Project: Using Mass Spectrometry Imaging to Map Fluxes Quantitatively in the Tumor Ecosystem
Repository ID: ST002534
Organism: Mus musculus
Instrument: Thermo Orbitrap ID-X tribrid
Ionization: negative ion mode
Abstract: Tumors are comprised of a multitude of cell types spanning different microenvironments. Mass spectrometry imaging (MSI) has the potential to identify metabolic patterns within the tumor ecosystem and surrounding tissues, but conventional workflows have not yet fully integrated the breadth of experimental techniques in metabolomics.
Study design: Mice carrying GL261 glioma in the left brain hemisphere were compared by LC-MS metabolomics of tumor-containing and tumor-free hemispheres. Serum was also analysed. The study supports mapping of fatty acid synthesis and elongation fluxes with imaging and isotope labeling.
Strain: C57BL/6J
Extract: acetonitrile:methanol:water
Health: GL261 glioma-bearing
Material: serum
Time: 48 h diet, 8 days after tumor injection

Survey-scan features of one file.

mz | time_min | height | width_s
465.306 | 0.67 | 3.0e6 | 8
736.521 | 0.67 | 2.8e5 | 10
557.458 | 0.67 | 1.9e5 | 10
283.264 | 0.71 | 3.4e7 | 10
268.277 | 0.71 | 1.3e6 | 10
305.249 | 0.71 | 1.2e6 | 10
885.551 | 0.71 | 1.2e6 | 8
888.561 | 0.71 | 9.6e5 | 6
297.311 | 0.71 | 7.8e5 | 10
287.277 | 0.71 | 7.4e5 | 10
255.241 | 0.71 | 7.3e5 | 10
269.249 | 0.71 | 7.2e5 | 10
295.304 | 0.71 | 6.8e5 | 10
279.243 | 0.71 | 5.8e5 | 12
255.240 | 0.71 | 5.5e5 | 10
281.258 | 0.71 | 5.5e5 | 10
293.298 | 0.71 | 5.4e5 | 8
289.284 | 0.71 | 5.0e5 | 10
307.264 | 0.71 | 4.5e5 | 10
891.571 | 0.71 | 4.4e5 | 8
279.241 | 0.71 | 4.4e5 | 10
296.308 | 0.71 | 4.4e5 | 10
294.301 | 0.71 | 4.1e5 | 8
295.296 | 0.71 | 4.1e5 | 10
288.281 | 0.71 | 4.1e5 | 10
267.233 | 0.71 | 4.0e5 | 10
281.256 | 0.71 | 3.8e5 | 10
299.318 | 0.71 | 3.8e5 | 10
298.314 | 0.71 | 3.7e5 | 10
894.582 | 0.71 | 3.6e5 | 8
291.291 | 0.71 | 3.5e5 | 10
309.280 | 0.71 | 3.5e5 | 10
292.294 | 0.71 | 3.4e5 | 10
290.287 | 0.71 | 3.3e5 | 10
293.289 | 0.71 | 3.3e5 | 10
281.260 | 0.71 | 2.3e5 | 10
287.268 | 0.71 | 2.2e5 | 10
286.265 | 0.71 | 2.0e5 | 10
899.599 | 0.71 | 1.9e5 | 8
559.474 | 0.71 | 1.9e5 | 12
291.124 | 0.71 | 1.8e5 | 8
473.283 | 0.71 | 1.8e5 | 10
898.596 | 0.71 | 1.7e5 | 8
355.264 | 0.71 | 1.6e5 | 10
290.279 | 0.71 | 1.6e5 | 10
279.234 | 0.74 | 9.1e7 | 10
255.233 | 0.74 | 8.4e7 | 12
281.249 | 0.74 | 6.9e7 | 10
253.218 | 0.74 | 2.1e7 | 10
303.234 | 0.74 | 1.9e7 | 10
327.234 | 0.74 | 1.4e7 | 10
277.218 | 0.74 | 1.0e7 | 10
319.229 | 0.74 | 6.6e6 | 10
293.176 | 0.74 | 4.3e6 | 10
267.274 | 0.74 | 3.2e6 | 8
301.218 | 0.74 | 2.7e6 | 8
227.202 | 0.74 | 2.6e6 | 10
259.247 | 0.74 | 2.5e6 | 10
269.280 | 0.74 | 2.5e6 | 8
265.267 | 0.74 | 2.2e6 | 8
261.253 | 0.74 | 1.6e6 | 8
263.260 | 0.74 | 1.5e6 | 8
266.270 | 0.74 | 1.4e6 | 8
260.250 | 0.74 | 1.0e6 | 10
264.263 | 0.74 | 9.8e5 | 10
237.150 | 0.74 | 9.6e5 | 10
262.257 | 0.74 | 8.5e5 | 8
329.249 | 0.74 | 5.7e5 | 10
225.186 | 0.74 | 3.2e5 | 10
251.202 | 0.74 | 2.7e5 | 8
294.292 | 0.74 | 2.4e5 | 12
291.282 | 0.74 | 2.4e5 | 10
241.217 | 0.74 | 2.3e5 | 12
236.105 | 0.74 | 2.3e5 | 10
292.285 | 0.74 | 2.2e5 | 10
561.490 | 0.74 | 2.1e5 | 8
343.228 | 0.74 | 2.1e5 | 10
297.302 | 0.74 | 2.0e5 | 10
228.205 | 0.74 | 2.0e5 | 10
223.170 | 0.74 | 1.9e5 | 10
289.275 | 0.74 | 1.8e5 | 10
317.212 | 0.74 | 1.8e5 | 10
331.264 | 0.74 | 1.8e5 | 10
241.181 | 0.74 | 1.7e5 | 10
295.227 | 0.74 | 1.5e5 | 10
165.041 | 0.77 | 3.0e5 | 8
199.170 | 0.77 | 2.7e5 | 10
221.154 | 0.77 | 2.6e5 | 10
239.059 | 0.77 | 2.4e5 | 10
223.028 | 0.77 | 2.3e5 | 10
253.146 | 0.77 | 1.7e5 | 10
195.139 | 0.77 | 1.5e5 | 10
619.290 | 0.77 | 1.5e5 | 12
157.124 | 0.80 | 1.3e7 | 8
199.007 | 0.80 | 2.8e6 | 10
171.139 | 0.80 | 1.6e6 | 8
165.092 | 0.80 | 8.2e5 | 8
818.556 | 0.80 | 4.8e5 | 10
169.123 | 0.80 | 4.6e5 | 8
339.233 | 0.80 | 4.0e5 | 10
821.566 | 0.80 | 3.8e5 | 12
193.123 | 0.80 | 2.4e5 | 8
846.586 | 0.80 | 2.3e5 | 12
849.597 | 0.80 | 2.2e5 | 12
119.050 | 0.80 | 2.0e5 | 10
253.145 | 0.80 | 1.7e5 | 10
842.555 | 0.80 | 1.7e5 | 12
187.007 | 0.84 | 4.7e6 | 10
143.108 | 0.84 | 1.7e6 | 8
112.986 | 0.90 | 7.8e6 | 10
68.996 | 0.90 | 9.2e5 | 10
514.285 | 0.90 | 2.2e5 | 10
172.992 | 0.93 | 6.0e6 | 10
129.056 | 0.93 | 5.5e6 | 10
93.035 | 0.93 | 8.0e5 | 10
115.076 | 0.93 | 3.8e5 | 8
182.964 | 0.93 | 3.8e5 | 12
149.061 | 0.93 | 1.9e5 | 10
584.356 | 0.97 | 2.0e6 | 14
604.326 | 0.97 | 1.1e6 | 14
607.336 | 0.97 | 7.5e5 | 14
628.326 | 0.97 | 5.0e5 | 14
206.082 | 0.97 | 4.6e5 | 6
631.336 | 0.97 | 4.2e5 | 14
606.333 | 0.97 | 4.0e5 | 14
115.040 | 0.97 | 3.7e5 | 8
629.329 | 0.97 | 3.4e5 | 16
78.959 | 0.97 | 2.7e5 | 8
630.333 | 0.97 | 2.5e5 | 16
500.278 | 0.97 | 1.7e5 | 14
580.326 | 1.00 | 5.6e6 | 12
556.326 | 1.00 | 5.2e6 | 12
583.337 | 1.00 | 3.9e6 | 12
559.336 | 1.00 | 3.8e6 | 12
558.333 | 1.00 | 2.1e6 | 12
582.335 | 1.00 | 2.0e6 | 12
587.367 | 1.00 | 1.3e6 | 14
172.098 | 1.00 | 9.2e5 | 8
586.363 | 1.00 | 7.3e5 | 14
76.970 | 1.00 | 5.4e5 | 18
131.071 | 1.00 | 4.2e5 | 10
554.347 | 1.00 | 3.8e5 | 12
578.347 | 1.00 | 3.5e5 | 12
568.365 | 1.00 | 3.2e5 | 10
409.236 | 1.00 | 3.1e5 | 10
433.236 | 1.00 | 3.0e5 | 12
569.369 | 1.00 | 3.0e5 | 12
563.349 | 1.00 | 3.0e5 | 12
570.372 | 1.00 | 2.7e5 | 12
476.278 | 1.00 | 2.5e5 | 14
557.356 | 1.00 | 2.4e5 | 12
571.375 | 1.00 | 2.2e5 | 12
565.356 | 1.00 | 2.2e5 | 12
567.363 | 1.00 | 2.1e5 | 12
566.359 | 1.00 | 2.0e5 | 12
581.356 | 1.00 | 1.8e5 | 12
412.246 | 1.00 | 1.8e5 | 12
572.379 | 1.00 | 1.8e5 | 12
162.982 | 1.00 | 1.6e5 | 14
375.181 | 1.00 | 1.6e5 | 10
436.246 | 1.00 | 1.6e5 | 12
130.087 | 1.00 | 1.5e5 | 8
101.061 | 1.03 | 2.3e5 | 8
564.352 | 1.03 | 2.2e5 | 12
121.029 | 1.06 | 3.1e5 | 8
91.022 | 1.06 | 3.0e5 | 16
146.908 | 1.06 | 2.8e5 | 8
85.029 | 1.06 | 1.7e5 | 8
103.040 | 1.10 | 1.1e6 | 8
92.035 | 1.10 | 8.8e5 | 14
89.024 | 1.10 | 7.3e5 | 16
123.902 | 1.10 | 7.0e5 | 6
125.900 | 1.10 | 4.4e5 | 6
87.009 | 1.10 | 3.5e5 | 8
114.936 | 1.10 | 2.3e5 | 6
214.833 | 1.10 | 1.8e5 | 6
94.981 | 1.13 | 1.0e6 | 16
91.031 | 1.13 | 6.1e5 | 6
193.062 | 1.16 | 1.6e5 | 12
92.035 | 1.20 | 4.4e6 | 14
89.025 | 1.20 | 1.7e6 | 14
91.031 | 1.20 | 7.3e5 | 12
90.028 | 1.20 | 7.2e5 | 18
94.981 | 1.26 | 1.4e6 | 12
94.981 | 1.33 | 1.5e6 | 6
75.009 | 1.33 | 8.0e5 | 12
76.970 | 1.33 | 5.3e5 | 8
91.031 | 1.40 | 7.8e5 | 10
92.035 | 1.44 | 7.2e6 | 12
75.009 | 1.44 | 8.4e5 | 10
89.025 | 1.50 | 2.6e6 | 8
255.234 | 1.50 | 1.8e6 | 24
92.035 | 1.54 | 7.8e6 | 8
94.981 | 1.54 | 1.8e6 | 16
76.970 | 1.54 | 7.7e5 | 20
91.022 | 1.57 | 3.2e5 | 24
89.025 | 1.64 | 3.7e6 | 12
90.028 | 1.64 | 1.6e6 | 8
584.357 | 1.67 | 6.6e5 | 18
587.368 | 1.67 | 4.7e5 | 18
